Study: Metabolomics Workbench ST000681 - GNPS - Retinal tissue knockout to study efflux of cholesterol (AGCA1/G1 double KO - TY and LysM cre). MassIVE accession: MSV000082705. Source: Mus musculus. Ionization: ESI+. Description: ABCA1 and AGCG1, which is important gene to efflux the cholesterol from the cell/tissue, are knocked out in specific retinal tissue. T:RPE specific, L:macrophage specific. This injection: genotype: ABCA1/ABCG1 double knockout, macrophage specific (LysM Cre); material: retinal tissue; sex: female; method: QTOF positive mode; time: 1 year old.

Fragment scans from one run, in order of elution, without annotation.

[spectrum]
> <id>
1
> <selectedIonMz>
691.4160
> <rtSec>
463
m/z (Th)  I
250.2488  3
264.2674  7
301.1406  35
302.1450  8
314.2819  3
363.2897  2
364.2925  5
365.3028  3
413.2662  100
509.1970  3
532.5350  10
562.5554  24
580.5437  22
603.5283  8
621.3116  5
621.5355  6
638.6164  25
691.4179  17

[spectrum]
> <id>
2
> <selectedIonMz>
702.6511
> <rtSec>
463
m/z (Th)  I
59.0629  3
301.1409  4
407.2567  2
413.2664  15
562.5571  2
579.5352  100
580.5430  2
638.6205  3
691.5282  13
694.5378  17
702.6461  8

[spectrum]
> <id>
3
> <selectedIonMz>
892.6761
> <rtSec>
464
m/z (Th)  I
184.0718  5
633.5816  3
653.5498  3
655.5634  10
779.5549  15
816.6464  16
828.5901  10
834.6051  4
838.6311  100
892.6786  35

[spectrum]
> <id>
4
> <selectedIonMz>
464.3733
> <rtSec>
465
m/z (Th)  I
59.0644  3
74.0980  54
88.1130  3
149.0176  5
219.0580  5
254.1481  4
279.1017  15
279.1602  2
337.1356  9
337.2118  100
337.2468  3
337.2629  6
337.2875  2
431.0724  8
447.1155  2
464.3800  21

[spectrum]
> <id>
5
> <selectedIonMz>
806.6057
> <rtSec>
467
m/z (Th)  I
184.0725  2
307.2995  1
361.2736  1
387.2899  3
392.2932  9
415.3215  19
420.3235  1
446.3401  1
538.3289  2
607.5667  1
629.5482  1
641.5094  3
665.5870  10
750.5416  1
770.5660  9
788.5986  1
804.0399  1
806.6118  100

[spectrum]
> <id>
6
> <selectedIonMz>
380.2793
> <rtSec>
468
m/z (Th)  I
60.0821  4
102.1279  100
195.1249  3
279.0911  8
300.1921  2
301.1403  100
317.1161  4
366.1462  2
366.2665  30
380.2772  7

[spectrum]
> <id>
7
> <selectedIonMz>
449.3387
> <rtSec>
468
m/z (Th)  I
59.0629  100
279.0890  3
301.1420  31
366.2597  7
449.3355  23

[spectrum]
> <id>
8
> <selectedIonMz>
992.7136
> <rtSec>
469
m/z (Th)  I
184.0731  15
551.5061  4
591.4954  100
842.6679  62
992.7126  77

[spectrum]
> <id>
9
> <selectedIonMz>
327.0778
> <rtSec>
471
m/z (Th)  I
59.0539  2
59.0638  3
98.9847  6
149.0237  100
152.0675  6
174.9955  5
176.1407  4
179.1035  13
181.9755  2
218.1128  5
229.0973  2
235.1669  48
235.1901  2
251.0028  4
295.2194  2
310.2336  4
327.0790  22

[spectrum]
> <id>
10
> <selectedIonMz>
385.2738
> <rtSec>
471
m/z (Th)  I
59.0627  12
121.1039  8
149.0232  45
159.1177  8
174.9943  6
175.1332  16
233.1847  7
235.1692  55
251.1933  6
302.1417  19
303.1498  11
310.2286  12
310.2381  7
327.0765  58
327.1807  13
367.2767  100
368.2747  7
385.2751  66

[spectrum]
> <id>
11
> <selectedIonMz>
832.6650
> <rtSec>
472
m/z (Th)  I
184.0729  5
313.2706  5
385.2757  11
389.3024  4
551.5005  24
551.6349  2
625.5203  3
627.5307  4
633.5797  100
642.5324  4
645.5408  6
647.4985  21
662.5752  12
774.5997  89
832.6578  66

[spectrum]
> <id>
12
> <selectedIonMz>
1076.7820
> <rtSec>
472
m/z (Th)  I
184.0719  4
633.5787  7
774.6043  8
832.6611  13
1018.7239  100
1076.7781  36

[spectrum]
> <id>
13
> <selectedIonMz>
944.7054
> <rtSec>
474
m/z (Th)  I
184.0738  26
777.5717  5
801.6875  7
808.6161  5
833.6001  3
833.6344  2
833.7141  100
944.7155  18

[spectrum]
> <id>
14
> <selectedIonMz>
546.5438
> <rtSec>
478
m/z (Th)  I
89.0610  2
133.0856  4
151.0956  69
291.2320  2
333.3028  6
347.3148  6
403.2369  2
529.3734  8
529.5149  1
546.5467  100

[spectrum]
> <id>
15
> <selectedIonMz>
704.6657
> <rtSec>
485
m/z (Th)  I
59.0630  22
184.0761  1
262.2526  2
429.0825  1
580.5416  1
602.5889  2
610.5828  1
610.6100  1
628.6036  20
646.5364  1
646.6174  5
678.4872  1
678.6498  20
683.5019  33
684.1989  3
704.6672  100

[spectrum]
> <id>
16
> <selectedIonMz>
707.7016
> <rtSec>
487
m/z (Th)  I
88.1129  2
359.0289  3
429.0920  4
602.5804  3
642.5785  24
668.5233  17
668.5964  100
684.2014  13
684.5037  3
684.5688  9
707.6987  4

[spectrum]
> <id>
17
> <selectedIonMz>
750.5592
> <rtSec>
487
m/z (Th)  I
88.1133  15
184.0724  2
359.0377  3
602.5939  3
628.5994  4
642.5844  25
668.5320  17
668.5920  95
684.2042  13
684.5325  5
684.5698  6
707.6880  6
733.5804  29
733.7062  14
750.5623  100

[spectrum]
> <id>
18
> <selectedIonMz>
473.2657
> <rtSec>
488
m/z (Th)  I
59.0625  36
149.0233  6
203.1239  5
231.1567  10
279.0869  5
279.1624  5
337.2191  4
347.2437  5
365.2206  21
380.2277  5
380.2482  7
380.2647  16
380.2787  18
380.3691  4
382.1532  4
382.2732  100
382.3340  4
473.2667  58

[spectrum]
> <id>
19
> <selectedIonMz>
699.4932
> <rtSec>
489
m/z (Th)  I
59.0625  3
282.2792  4
300.2886  3
473.2688  4
492.4010  5
551.4968  6
579.5358  13
601.5177  18
630.6179  4
648.6308  29
649.5685  2
666.4860  4
666.5663  2
666.6400  100
699.4942  86

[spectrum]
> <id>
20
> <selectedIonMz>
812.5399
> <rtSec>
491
m/z (Th)  I
407.2559  3
419.3527  2
548.5011  3
553.4580  2
579.5339  100
627.5302  7
651.5245  4
651.6563  5
694.5361  19
812.5514  10

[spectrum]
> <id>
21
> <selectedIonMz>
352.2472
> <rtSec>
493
m/z (Th)  I
59.0625  5
74.0976  100
87.0449  7
101.0607  3
115.0738  8
127.0820  2
159.0158  3
219.1023  3
261.1044  3
261.1289  11
261.1416  3
352.2467  16

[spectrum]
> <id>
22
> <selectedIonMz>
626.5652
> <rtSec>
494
m/z (Th)  I
261.1409  2
279.0926  16
279.1026  2
327.2884  3
335.2448  3
352.2473  8
352.3591  23
366.2000  7
366.2616  47
464.3847  9
464.5086  3
478.2998  2
478.3947  100
609.5095  2
626.5738  5

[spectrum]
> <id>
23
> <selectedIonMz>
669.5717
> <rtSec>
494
m/z (Th)  I
59.0633  18
279.0994  9
355.2888  15
366.2122  7
366.2635  43
369.2916  8
383.3152  55
411.3481  57
439.3760  15
467.4126  46
478.3924  76
495.4513  7
591.5691  8
626.5320  11
626.5771  17
628.4074  14
628.5508  100
628.5994  11

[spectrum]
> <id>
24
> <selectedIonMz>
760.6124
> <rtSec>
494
m/z (Th)  I
184.0728  100
366.2623  4
383.3160  6
411.3441  8
439.3751  3
467.4085  7
478.3905  11
619.6008  11
626.5942  3
628.5564  20
669.5463  84

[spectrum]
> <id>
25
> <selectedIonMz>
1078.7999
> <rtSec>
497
m/z (Th)  I
885.6763  31
1009.6705  35
1020.7406  12
1068.7428  100
1069.7510  4
1078.7942  4

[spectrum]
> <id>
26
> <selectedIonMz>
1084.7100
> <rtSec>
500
m/z (Th)  I
184.0723  1
901.6511  1
972.7444  17
1025.6439  11
1067.6477  1
1081.2495  1
1084.7164  100

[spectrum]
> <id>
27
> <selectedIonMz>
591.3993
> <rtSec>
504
m/z (Th)  I
301.1416  65
341.3039  3
579.3005  7
579.5354  100
591.3979  13

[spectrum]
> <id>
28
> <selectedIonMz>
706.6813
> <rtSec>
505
m/z (Th)  I
59.0627  16
264.2693  1
579.5343  2
601.5157  2
630.6176  3
648.6231  1
670.6103  21
699.4949  9
699.6616  1
704.4286  1
706.6819  100

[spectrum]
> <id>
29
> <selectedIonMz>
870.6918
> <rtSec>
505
m/z (Th)  I
184.0727  5
630.6154  3
670.6091  15
699.4888  6
706.6831  100
870.6917  29

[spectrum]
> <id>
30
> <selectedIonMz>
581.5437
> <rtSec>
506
m/z (Th)  I
57.0693  4
57.0725  7
59.0643  15
69.0717  5
71.0868  6
268.3038  6
269.3197  6
297.3274  5
301.1436  41
302.1424  47
303.1364  16
303.1517  36
311.2651  6
313.2695  55
563.5369  17
563.5618  15
563.6160  17
581.5390  100
